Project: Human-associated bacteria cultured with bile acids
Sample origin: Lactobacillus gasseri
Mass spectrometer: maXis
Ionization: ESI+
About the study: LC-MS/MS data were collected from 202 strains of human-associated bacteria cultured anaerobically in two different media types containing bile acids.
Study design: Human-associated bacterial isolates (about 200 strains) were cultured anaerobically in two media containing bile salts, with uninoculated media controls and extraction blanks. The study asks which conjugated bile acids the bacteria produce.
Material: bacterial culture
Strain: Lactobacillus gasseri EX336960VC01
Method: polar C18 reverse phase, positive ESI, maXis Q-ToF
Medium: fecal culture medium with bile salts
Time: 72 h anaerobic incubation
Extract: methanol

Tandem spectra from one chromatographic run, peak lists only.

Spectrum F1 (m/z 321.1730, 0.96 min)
```
[115.088,12]
[117.067,10]
[127.087,29]
[136.076,10]
[155.082,17]
[158.094,10]
[169.097,10]
[175.120,12]
[215.111,11]
[233.127,27]
[244.170,10]
[249.143,10]
[255.144,26]
[261.122,100]
[262.125,24]
[303.148,12]
[312.169,9]
[321.175,16]
```

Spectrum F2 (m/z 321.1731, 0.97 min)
```
[84.078,6]
[116.069,5]
[127.088,11]
[136.077,4]
[155.082,15]
[175.119,5]
[212.136,5]
[216.103,6]
[233.131,10]
[234.136,6]
[249.147,15]
[255.146,18]
[257.045,9]
[261.123,100]
[262.126,27]
[303.146,8]
[312.168,8]
[321.173,15]
```

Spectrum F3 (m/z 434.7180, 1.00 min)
```
[127.086,41]
[129.103,63]
[155.083,100]
[159.113,39]
[169.099,89]
[171.079,74]
[185.121,36]
[192.071,40]
[197.100,73]
[198.127,37]
[214.129,46]
[215.146,38]
[244.133,87]
[254.159,77]
[361.683,38]
[384.192,45]
[414.201,35]
[427.239,92]
```

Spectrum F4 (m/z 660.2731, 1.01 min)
```
[97.029,16]
[115.040,8]
[171.076,4]
[200.128,6]
[201.138,5]
[210.113,5]
[211.060,7]
[218.138,7]
[228.124,8]
[229.126,5]
[246.133,100]
[247.138,17]
[339.149,5]
[378.173,14]
[396.183,8]
[397.192,5]
[510.226,4]
[642.276,6]
```

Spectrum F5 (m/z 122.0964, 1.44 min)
```
[77.039,40]
[79.054,35]
[82.068,3]
[95.048,7]
[96.052,3]
[96.995,4]
[99.004,2]
[102.047,4]
[103.055,42]
[104.058,4]
[105.044,16]
[105.070,100]
[106.051,4]
[106.073,7]
[106.912,2]
```

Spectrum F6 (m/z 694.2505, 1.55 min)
```
[97.029,14]
[100.993,10]
[115.040,27]
[202.122,10]
[226.158,10]
[234.113,13]
[263.110,14]
[280.118,100]
[281.120,11]
[298.134,15]
[370.167,10]
[371.980,11]
[412.151,10]
[439.138,10]
[440.067,11]
[464.682,12]
[497.456,11]
[565.456,13]
```

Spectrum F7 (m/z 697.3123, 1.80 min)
```
[127.087,31]
[129.093,11]
[133.052,15]
[155.082,15]
[229.073,11]
[243.117,11]
[252.127,11]
[280.118,100]
[281.122,13]
[322.132,10]
[367.140,13]
[373.172,16]
[435.191,10]
[483.900,12]
[514.227,10]
[515.178,10]
[543.241,11]
[598.484,12]
```

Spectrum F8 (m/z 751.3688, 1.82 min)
```
[189.086,12]
[242.116,16]
[244.154,11]
[283.104,16]
[300.144,12]
[301.187,18]
[308.143,11]
[314.074,13]
[352.158,17]
[380.156,20]
[386.917,11]
[469.280,20]
[537.530,12]
[572.160,21]
[596.093,12]
[626.053,14]
[700.162,12]
[751.367,100]
```

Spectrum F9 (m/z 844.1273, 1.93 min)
```
[157.105,5]
[177.107,9]
[223.106,16]
[354.183,6]
[384.107,6]
[428.511,7]
[454.243,5]
[502.055,7]
[556.134,9]
[617.785,5]
[622.030,100]
[623.028,19]
[640.098,6]
[640.339,5]
[644.011,7]
[700.413,6]
[717.478,6]
[718.608,6]
```

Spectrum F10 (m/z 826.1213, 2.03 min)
```
[125.994,4]
[142.058,3]
[188.073,24]
[189.081,4]
[190.086,4]
[205.099,23]
[206.103,5]
[273.180,4]
[280.118,7]
[401.186,3]
[470.446,3]
[507.146,3]
[558.989,3]
[622.029,100]
[623.036,21]
[624.030,7]
[664.073,3]
[698.110,3]
```

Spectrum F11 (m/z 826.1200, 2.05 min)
```
[144.084,2]
[146.059,3]
[159.091,4]
[188.070,34]
[189.074,6]
[205.099,14]
[540.003,4]
[622.029,100]
[623.035,12]
```

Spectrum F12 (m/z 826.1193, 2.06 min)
```
[146.060,6]
[188.072,44]
[189.077,5]
[205.096,16]
[540.003,4]
[622.028,100]
[623.033,24]
[624.034,4]
```

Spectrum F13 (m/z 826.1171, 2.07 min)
```
[146.058,2]
[188.071,31]
[189.074,3]
[205.098,13]
[540.007,2]
[622.027,100]
[623.034,12]
[624.039,3]
```

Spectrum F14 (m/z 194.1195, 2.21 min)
```
[79.053,3]
[86.957,3]
[88.952,3]
[98.060,20]
[105.072,6]
[107.048,20]
[108.051,3]
[118.946,3]
[125.958,3]
[126.933,3]
[128.066,3]
[135.044,100]
[136.047,9]
[151.122,3]
[163.087,3]
[174.973,3]
[188.926,4]
[194.119,10]
```

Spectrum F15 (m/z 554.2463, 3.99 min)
```
[86.095,3]
[148.008,3]
[294.909,3]
[302.034,3]
[354.054,2]
[370.253,3]
[374.131,3]
[455.810,3]
[483.731,2]
[484.242,3]
[500.221,2]
[518.218,3]
[520.116,3]
[536.234,15]
[537.251,4]
[538.239,4]
[538.936,2]
[554.245,100]
```

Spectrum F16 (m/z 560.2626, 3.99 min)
```
[86.099,2]
[200.061,3]
[231.140,3]
[262.892,2]
[286.905,3]
[312.931,2]
[336.949,2]
[337.247,2]
[361.198,2]
[376.082,3]
[377.065,2]
[510.517,2]
[524.233,3]
[541.192,3]
[554.245,5]
[557.242,3]
[558.234,5]
[560.260,100]
```

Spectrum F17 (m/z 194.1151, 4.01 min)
```
[95.087,9]
[107.048,58]
[111.022,10]
[135.044,100]
[144.964,8]
[147.083,11]
[150.983,10]
[157.025,10]
[159.050,16]
[161.113,5]
[170.917,9]
[181.931,7]
[183.907,9]
[186.932,9]
[188.922,11]
```

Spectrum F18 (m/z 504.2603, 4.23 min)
```
[99.990,6]
[183.067,8]
[188.983,10]
[193.032,9]
[203.106,7]
[236.921,7]
[246.106,6]
[258.846,8]
[260.957,8]
[267.163,10]
[289.852,6]
[314.168,12]
[327.125,6]
[370.121,7]
[397.406,7]
[454.811,8]
[486.253,8]
[504.264,100]
```

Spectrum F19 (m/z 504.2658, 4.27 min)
```
[232.019,11]
[234.928,9]
[267.075,7]
[268.936,7]
[292.927,7]
[328.818,7]
[372.061,7]
[390.963,7]
[422.240,7]
[435.985,7]
[440.503,8]
[443.193,7]
[486.220,7]
[486.271,7]
[487.266,16]
[490.240,7]
[502.305,7]
[504.262,100]
```

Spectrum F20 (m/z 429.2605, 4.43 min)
```
[84.039,7]
[128.952,7]
[136.040,6]
[143.069,8]
[152.887,7]
[205.008,7]
[238.065,6]
[248.140,6]
[277.061,8]
[316.873,7]
[318.938,9]
[339.021,7]
[346.225,7]
[359.098,6]
[367.166,10]
[373.259,8]
[376.850,7]
[429.258,100]
```

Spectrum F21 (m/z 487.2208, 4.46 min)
```
[80.944,12]
[128.967,10]
[171.096,14]
[234.899,10]
[254.900,9]
[260.914,11]
[260.963,9]
[298.978,9]
[317.085,9]
[374.966,12]
[376.112,9]
[396.003,12]
[403.002,9]
[429.265,17]
[445.245,13]
[451.245,100]
[452.245,31]
[469.252,9]
```

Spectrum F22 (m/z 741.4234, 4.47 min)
```
[204.065,12]
[255.123,23]
[264.945,13]
[283.110,100]
[332.786,10]
[332.866,15]
[336.916,13]
[352.029,14]
[380.157,39]
[388.883,10]
[407.236,10]
[466.252,10]
[526.868,12]
[542.961,11]
[606.338,10]
[625.200,10]
[647.211,10]
[678.014,11]
```

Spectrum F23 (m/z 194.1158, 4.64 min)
```
[79.056,5]
[85.944,5]
[107.050,83]
[110.056,6]
[135.044,100]
[136.048,14]
[140.952,6]
[141.049,6]
[148.980,7]
[149.024,7]
[157.011,5]
[168.952,8]
[168.974,7]
[172.954,6]
[184.854,6]
[188.924,7]
[190.926,6]
[194.119,5]
```

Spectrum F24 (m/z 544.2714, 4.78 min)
```
[174.873,8]
[218.949,7]
[234.904,8]
[320.900,6]
[328.895,8]
[341.863,7]
[358.885,9]
[397.793,9]
[398.914,7]
[406.976,12]
[415.923,12]
[416.942,7]
[468.853,7]
[485.063,7]
[487.096,7]
[488.257,8]
[490.230,8]
[544.267,100]
```

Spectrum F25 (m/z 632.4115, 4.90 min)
```
[159.116,3]
[245.156,4]
[337.252,7]
[355.264,100]
[356.268,35]
[357.270,3]
[373.274,26]
[374.279,7]
[419.262,4]
[430.233,3]
[431.279,19]
[432.281,5]
[447.242,16]
[448.243,4]
[465.253,34]
[466.254,9]
[467.256,3]
[483.261,6]
```

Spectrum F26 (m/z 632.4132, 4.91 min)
```
[245.150,4]
[337.247,3]
[355.265,100]
[356.267,25]
[357.272,7]
[373.274,15]
[374.266,5]
[410.252,4]
[410.763,4]
[429.223,5]
[431.280,28]
[432.281,10]
[447.237,12]
[448.247,8]
[465.252,29]
[466.263,11]
[483.259,4]
[484.271,4]
```

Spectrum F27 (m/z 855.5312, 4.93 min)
```
[339.119,6]
[356.268,10]
[414.302,7]
[431.276,31]
[432.285,8]
[447.243,47]
[448.240,14]
[453.258,19]
[461.243,6]
[465.251,45]
[466.256,13]
[483.260,15]
[484.262,10]
[583.161,6]
[596.293,7]
[634.368,6]
[853.809,7]
[855.529,100]
```

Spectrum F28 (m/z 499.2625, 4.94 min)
```
[100.038,3]
[119.086,4]
[355.257,5]
[407.184,5]
[408.190,4]
[409.184,7]
[411.222,5]
[435.243,4]
[436.255,7]
[441.180,3]
[445.206,4]
[445.234,4]
[453.258,100]
[454.261,43]
[455.274,6]
[456.256,3]
[466.255,4]
[471.262,11]
```

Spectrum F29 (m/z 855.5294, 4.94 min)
```
[86.097,12]
[229.047,8]
[288.123,8]
[411.213,8]
[431.276,23]
[447.242,44]
[448.257,8]
[449.254,9]
[453.261,11]
[454.254,7]
[465.249,45]
[466.255,28]
[467.259,7]
[483.272,8]
[484.262,7]
[558.183,7]
[763.799,7]
[855.534,100]
```

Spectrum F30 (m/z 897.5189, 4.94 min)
```
[80.947,4]
[240.104,3]
[355.261,6]
[356.259,4]
[431.275,10]
[453.256,28]
[454.259,5]
[483.255,3]
[489.235,100]
[490.241,27]
[491.232,29]
[492.236,4]
[493.235,3]
[535.217,4]
[545.223,5]
[583.013,3]
[855.520,5]
[857.542,4]
```

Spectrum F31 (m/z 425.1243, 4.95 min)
```
[95.086,10]
[119.083,8]
[159.116,5]
[161.129,9]
[173.115,5]
[187.143,5]
[197.134,7]
[227.171,6]
[245.154,5]
[246.157,6]
[247.173,5]
[259.163,7]
[265.182,5]
[289.223,7]
[355.262,100]
[356.264,19]
[411.220,14]
[412.223,5]
```

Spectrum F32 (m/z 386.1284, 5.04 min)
```
[150.938,10]
[174.039,10]
[190.925,9]
[201.110,9]
[229.111,100]
[230.117,35]
[231.093,8]
[231.125,37]
[231.160,12]
[232.127,10]
[232.927,8]
[261.009,11]
[293.084,18]
[309.025,13]
[311.086,11]
[320.144,9]
[345.201,8]
[386.123,60]
```

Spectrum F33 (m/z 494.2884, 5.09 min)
```
[80.947,11]
[90.975,9]
[136.923,13]
[175.146,11]
[220.931,8]
[236.053,11]
[244.900,11]
[250.810,10]
[261.075,12]
[272.144,9]
[293.035,9]
[326.213,8]
[373.002,12]
[379.059,11]
[433.265,11]
[437.260,8]
[447.239,14]
[494.287,100]
```

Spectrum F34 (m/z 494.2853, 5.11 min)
```
[90.974,10]
[117.956,11]
[168.933,9]
[206.084,15]
[208.921,10]
[250.166,11]
[268.926,15]
[271.077,13]
[296.162,10]
[302.886,19]
[331.166,9]
[389.166,14]
[415.132,10]
[431.283,13]
[453.257,20]
[465.258,17]
[491.315,10]
[494.283,100]
```

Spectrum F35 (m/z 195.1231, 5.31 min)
```
[91.055,27]
[99.925,7]
[106.974,9]
[107.049,60]
[110.060,7]
[118.922,8]
[119.077,5]
[126.043,7]
[135.044,100]
[136.047,31]
[137.050,5]
[159.956,7]
[164.914,8]
[178.939,11]
[180.055,11]
[192.889,5]
```

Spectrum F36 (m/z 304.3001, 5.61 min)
```
[85.064,10]
[90.979,10]
[91.053,100]
[102.963,7]
[140.914,8]
[143.106,10]
[144.901,10]
[202.949,9]
[204.885,9]
[212.238,45]
[213.242,16]
[221.016,8]
[224.827,8]
[228.857,10]
[237.912,8]
[241.191,8]
[259.897,7]
[304.297,66]
```

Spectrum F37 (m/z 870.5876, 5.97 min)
```
[82.945,12]
[216.065,28]
[337.233,11]
[337.276,100]
[338.278,42]
[339.289,19]
[437.267,19]
[438.280,11]
[460.281,66]
[473.241,34]
[474.246,30]
[475.236,89]
[476.242,19]
[476.290,10]
[477.249,11]
[478.294,90]
[479.302,47]
[520.357,9]
```

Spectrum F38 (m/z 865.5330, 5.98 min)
```
[80.948,13]
[82.945,6]
[263.240,6]
[337.272,36]
[338.276,5]
[412.208,4]
[435.250,4]
[437.262,31]
[449.257,7]
[460.270,5]
[473.241,100]
[474.247,22]
[475.235,19]
[477.242,8]
[478.294,21]
[479.261,4]
[650.876,4]
[824.558,5]
```

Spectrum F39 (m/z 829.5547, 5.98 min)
```
[90.978,3]
[357.274,5]
[415.285,7]
[416.283,6]
[437.193,33]
[437.264,100]
[438.219,5]
[438.269,25]
[439.196,3]
[439.271,7]
[455.275,5]
[456.268,3]
[566.825,3]
[599.889,3]
[757.507,3]
[758.528,3]
[822.331,3]
[829.547,5]
```

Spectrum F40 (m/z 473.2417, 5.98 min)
```
[79.056,7]
[80.948,19]
[82.944,7]
[91.059,8]
[140.071,7]
[309.184,6]
[327.080,7]
[337.276,15]
[407.085,8]
[413.238,14]
[413.966,6]
[415.279,100]
[431.246,26]
[433.293,13]
[434.294,6]
[437.258,20]
[438.273,8]
[449.259,29]
```

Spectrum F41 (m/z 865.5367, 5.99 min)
```
[80.948,26]
[161.130,4]
[249.184,5]
[337.272,6]
[437.263,24]
[460.288,7]
[473.240,100]
[473.723,5]
[474.239,21]
[475.243,35]
[475.795,6]
[476.236,13]
[478.289,5]
[520.342,5]
[640.867,8]
[758.048,5]
[802.787,4]
[824.535,5]
```

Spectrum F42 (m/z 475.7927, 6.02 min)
```
[80.947,87]
[176.983,15]
[184.076,38]
[240.102,36]
[258.117,17]
[280.148,100]
[337.208,45]
[405.865,15]
[415.285,64]
[416.288,29]
[431.247,90]
[432.254,33]
[437.262,45]
[438.268,31]
[449.264,34]
[450.261,30]
[467.267,44]
[473.190,23]
```

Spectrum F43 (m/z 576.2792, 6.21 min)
```
[87.102,7]
[104.109,25]
[146.984,22]
[198.970,9]
[232.913,7]
[246.952,7]
[254.991,9]
[278.868,7]
[290.142,7]
[305.180,8]
[434.217,8]
[459.251,100]
[460.252,28]
[469.196,9]
[478.269,11]
[518.321,17]
[519.332,11]
[573.474,13]
```

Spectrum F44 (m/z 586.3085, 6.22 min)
```
[104.107,17]
[176.993,6]
[254.867,7]
[272.985,6]
[284.012,8]
[313.268,9]
[429.206,7]
[436.173,7]
[437.207,10]
[459.248,100]
[460.252,21]
[509.148,7]
[518.315,33]
[519.327,22]
[521.110,7]
[537.320,6]
[547.222,10]
[584.333,9]
```

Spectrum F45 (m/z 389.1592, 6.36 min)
```
[91.054,14]
[105.072,9]
[163.072,9]
[211.026,17]
[212.021,19]
[229.040,27]
[230.033,11]
[247.045,100]
[248.056,22]
[249.048,9]
[286.986,12]
[287.058,35]
[288.080,9]
[289.033,10]
[305.065,20]
[306.061,10]
[323.075,16]
[324.083,15]
```

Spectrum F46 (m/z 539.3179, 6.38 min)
```
[90.977,3]
[128.953,7]
[144.054,3]
[144.083,3]
[185.043,12]
[185.134,3]
[200.956,14]
[268.887,5]
[297.172,5]
[336.987,4]
[337.288,4]
[339.295,4]
[377.261,3]
[407.172,3]
[422.266,3]
[519.272,3]
[536.401,5]
[539.322,100]
```

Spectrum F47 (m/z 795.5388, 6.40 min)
```
[162.905,9]
[174.030,9]
[200.951,9]
[226.956,23]
[228.872,11]
[280.907,13]
[361.322,9]
[371.277,14]
[384.893,9]
[387.798,9]
[458.855,9]
[479.831,9]
[524.816,10]
[559.719,11]
[576.968,10]
[581.639,15]
[667.483,12]
[795.538,100]
```

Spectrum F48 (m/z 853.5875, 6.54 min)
```
[90.979,9]
[158.963,20]
[200.953,24]
[216.975,9]
[226.952,30]
[299.069,9]
[308.937,8]
[310.929,12]
[320.873,10]
[405.163,8]
[420.927,10]
[421.177,8]
[506.355,8]
[518.980,12]
[540.886,10]
[742.040,8]
[767.472,8]
[853.589,100]
```

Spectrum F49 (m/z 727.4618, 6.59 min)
```
[128.954,18]
[226.950,16]
[228.959,11]
[241.158,12]
[252.886,12]
[255.034,11]
[319.214,12]
[321.878,13]
[358.121,14]
[388.198,15]
[420.887,11]
[455.232,11]
[466.212,11]
[542.508,20]
[574.287,14]
[592.695,13]
[666.485,18]
[727.464,100]
```

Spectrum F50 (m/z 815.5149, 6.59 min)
```
[90.979,9]
[107.085,6]
[158.961,6]
[184.074,100]
[200.953,17]
[226.955,18]
[305.258,8]
[336.930,18]
[386.934,7]
[404.911,7]
[405.920,6]
[409.191,9]
[413.812,8]
[537.374,6]
[718.796,6]
[718.852,9]
[798.876,6]
[815.518,21]
```

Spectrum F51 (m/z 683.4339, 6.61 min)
```
[120.083,9]
[174.956,6]
[184.075,7]
[216.947,6]
[226.951,17]
[282.867,8]
[308.866,7]
[344.807,7]
[355.072,10]
[371.111,8]
[372.095,8]
[435.821,6]
[453.073,8]
[460.861,7]
[643.961,6]
[672.814,7]
[680.443,6]
[683.436,100]
```

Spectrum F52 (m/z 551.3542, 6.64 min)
```
[77.006,7]
[90.977,15]
[126.051,9]
[156.076,9]
[184.892,11]
[237.929,9]
[281.873,11]
[287.146,10]
[338.122,7]
[344.776,8]
[345.226,16]
[346.244,10]
[348.361,7]
[393.286,9]
[531.501,9]
[533.218,7]
[549.443,10]
[551.355,100]
```

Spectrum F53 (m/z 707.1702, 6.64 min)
```
[134.939,8]
[158.964,12]
[184.074,100]
[185.075,12]
[186.077,10]
[200.949,12]
[226.954,12]
[264.941,8]
[331.223,8]
[345.229,8]
[356.065,7]
[371.243,7]
[390.894,7]
[438.139,8]
[472.903,7]
[504.873,8]
[570.980,9]
[707.171,59]
```

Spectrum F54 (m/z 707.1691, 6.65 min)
```
[86.097,6]
[106.950,5]
[113.063,6]
[184.074,100]
[184.888,4]
[185.078,18]
[200.952,12]
[227.953,7]
[280.889,5]
[340.315,5]
[352.807,4]
[430.894,4]
[437.185,6]
[437.283,4]
[569.458,4]
[700.089,4]
[703.356,5]
[707.166,68]
```

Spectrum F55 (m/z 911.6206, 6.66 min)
```
[90.979,7]
[140.068,8]
[226.958,21]
[264.928,12]
[268.859,9]
[271.977,11]
[310.925,12]
[362.188,8]
[378.255,7]
[378.824,10]
[378.906,9]
[391.722,7]
[400.841,8]
[430.918,10]
[499.337,7]
[513.098,7]
[570.237,8]
[911.625,100]
```

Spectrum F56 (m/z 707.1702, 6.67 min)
```
[90.978,3]
[107.047,2]
[158.965,4]
[164.930,3]
[184.073,55]
[185.076,4]
[200.954,8]
[224.061,3]
[225.059,4]
[226.951,10]
[317.207,3]
[322.898,3]
[355.075,7]
[395.153,3]
[510.354,3]
[678.437,3]
[681.971,3]
[707.169,100]
```

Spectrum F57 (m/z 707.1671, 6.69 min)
```
[90.977,2]
[128.952,5]
[140.063,2]
[184.073,46]
[185.079,7]
[200.952,3]
[227.952,3]
[269.004,2]
[294.874,2]
[299.079,2]
[318.048,3]
[328.973,2]
[336.940,2]
[356.068,2]
[589.804,2]
[647.832,2]
[705.380,2]
[707.170,100]
```

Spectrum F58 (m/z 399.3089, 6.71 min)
```
[80.947,10]
[105.062,8]
[111.005,8]
[128.943,10]
[173.132,13]
[176.984,10]
[205.130,11]
[220.137,8]
[220.173,8]
[252.268,11]
[259.139,9]
[296.266,9]
[298.273,7]
[299.267,14]
[340.251,9]
[340.359,7]
[379.189,8]
[399.306,100]
```

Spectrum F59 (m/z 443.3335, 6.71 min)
```
[90.975,7]
[91.056,11]
[128.957,20]
[130.158,8]
[149.042,6]
[167.058,8]
[215.185,5]
[243.079,8]
[262.867,9]
[309.901,4]
[311.129,12]
[342.253,5]
[378.246,8]
[440.297,6]
[443.338,100]
```

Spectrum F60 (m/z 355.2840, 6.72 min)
```
[82.944,14]
[90.977,10]
[95.084,8]
[117.038,10]
[129.055,11]
[130.077,8]
[131.052,10]
[135.046,9]
[137.065,10]
[149.063,12]
[151.077,10]
[158.970,9]
[244.871,8]
[283.209,9]
[303.017,9]
[338.305,9]
[353.300,10]
[355.282,100]
```

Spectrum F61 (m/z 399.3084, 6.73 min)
```
[78.984,6]
[83.058,4]
[129.017,10]
[149.136,5]
[161.138,7]
[180.184,6]
[184.891,10]
[185.083,9]
[298.211,4]
[298.275,10]
[303.863,7]
[343.209,4]
[397.290,4]
[399.309,100]
```

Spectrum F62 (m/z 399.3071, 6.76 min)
```
[80.947,6]
[90.976,7]
[128.952,14]
[145.107,9]
[158.099,7]
[184.076,8]
[184.890,7]
[215.108,5]
[284.125,10]
[298.279,5]
[312.302,6]
[314.950,5]
[346.346,4]
[357.197,6]
[358.155,7]
[396.357,6]
[399.309,100]
```

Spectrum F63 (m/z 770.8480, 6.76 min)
```
[90.979,11]
[158.963,18]
[159.967,6]
[183.065,8]
[189.107,6]
[216.922,12]
[226.953,100]
[294.873,9]
[294.940,8]
[313.838,6]
[326.893,7]
[385.816,8]
[407.887,9]
[520.782,7]
[524.455,7]
[570.904,7]
[722.904,9]
[767.350,7]
```

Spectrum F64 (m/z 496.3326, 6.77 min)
```
[90.976,14]
[104.111,9]
[158.173,13]
[158.965,100]
[169.096,9]
[177.165,7]
[181.122,8]
[226.954,79]
[243.852,16]
[291.858,7]
[337.222,12]
[402.291,11]
[408.763,13]
[433.320,9]
[441.332,11]
[466.540,13]
[493.220,20]
[496.329,47]
```

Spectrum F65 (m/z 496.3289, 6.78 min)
```
[89.059,6]
[90.977,55]
[158.963,100]
[187.069,6]
[191.023,4]
[226.950,30]
[232.881,4]
[319.208,4]
[339.189,6]
[357.891,5]
[402.294,5]
[435.223,4]
[455.287,5]
[486.201,4]
[493.236,5]
[494.265,6]
[494.368,5]
[496.332,71]
```

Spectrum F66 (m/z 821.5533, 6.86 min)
```
[90.976,15]
[169.007,10]
[184.075,56]
[185.074,17]
[200.953,19]
[226.955,26]
[227.212,12]
[234.100,11]
[280.897,12]
[344.792,10]
[411.201,13]
[518.366,10]
[537.367,10]
[568.187,12]
[574.453,10]
[708.847,10]
[819.547,16]
[821.555,100]
```

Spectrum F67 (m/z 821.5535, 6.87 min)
```
[90.974,3]
[91.981,3]
[158.966,4]
[184.072,19]
[185.078,5]
[216.927,3]
[226.949,13]
[227.955,3]
[280.905,4]
[310.929,4]
[336.932,5]
[431.274,4]
[500.020,4]
[613.921,3]
[687.917,3]
[694.494,3]
[814.700,3]
[821.555,100]
```

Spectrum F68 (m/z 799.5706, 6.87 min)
```
[184.073,48]
[200.952,20]
[226.951,29]
[264.925,9]
[326.889,9]
[336.927,9]
[355.264,100]
[356.269,26]
[357.269,10]
[373.277,23]
[388.853,8]
[390.891,7]
[429.250,8]
[524.830,8]
[710.512,10]
[727.532,9]
[728.532,8]
[797.518,8]
```

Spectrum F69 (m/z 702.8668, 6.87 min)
```
[90.978,12]
[158.964,27]
[184.074,61]
[184.890,3]
[185.076,5]
[225.154,3]
[226.951,100]
[280.896,3]
[294.957,3]
[299.189,3]
[343.223,6]
[362.851,3]
[362.927,16]
[377.228,3]
[387.287,3]
[516.356,3]
[570.166,3]
[641.392,3]
```

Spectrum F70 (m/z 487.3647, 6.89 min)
```
[80.941,10]
[83.063,13]
[90.976,22]
[112.116,8]
[158.963,8]
[186.881,7]
[190.900,8]
[216.924,7]
[226.083,10]
[226.952,15]
[284.812,7]
[291.230,8]
[324.007,8]
[374.910,4]
[450.273,7]
[469.289,7]
[485.362,7]
[487.358,100]
```

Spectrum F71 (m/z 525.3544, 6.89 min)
```
[169.090,8]
[184.072,10]
[184.887,18]
[231.064,9]
[252.879,47]
[263.006,10]
[308.070,10]
[320.869,48]
[327.225,9]
[344.792,11]
[390.782,13]
[468.322,9]
[476.356,9]
[508.216,9]
[522.311,9]
[523.319,12]
[523.602,12]
[525.349,100]
```

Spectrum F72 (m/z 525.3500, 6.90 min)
```
[184.890,51]
[188.994,15]
[240.265,11]
[252.879,11]
[265.148,15]
[286.890,12]
[287.193,13]
[457.327,18]
[479.193,16]
[481.301,12]
[482.211,15]
[482.242,17]
[485.301,12]
[522.271,11]
[522.663,19]
[523.343,12]
[523.594,13]
[525.347,100]
```

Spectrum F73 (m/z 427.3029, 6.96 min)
```
[90.977,67]
[120.967,5]
[123.047,7]
[158.964,63]
[184.209,4]
[184.894,11]
[185.889,4]
[202.908,5]
[205.043,7]
[226.951,26]
[231.086,7]
[252.878,6]
[311.313,5]
[320.305,5]
[336.695,5]
[381.288,7]
[425.287,46]
[427.303,100]
```

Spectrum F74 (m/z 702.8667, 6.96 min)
```
[90.976,11]
[158.965,14]
[160.975,3]
[184.073,18]
[226.875,4]
[226.952,100]
[227.961,5]
[237.146,3]
[280.926,3]
[294.936,8]
[304.988,4]
[362.926,9]
[377.238,3]
[404.926,3]
[430.915,3]
[495.880,3]
[501.156,3]
[524.156,2]
```
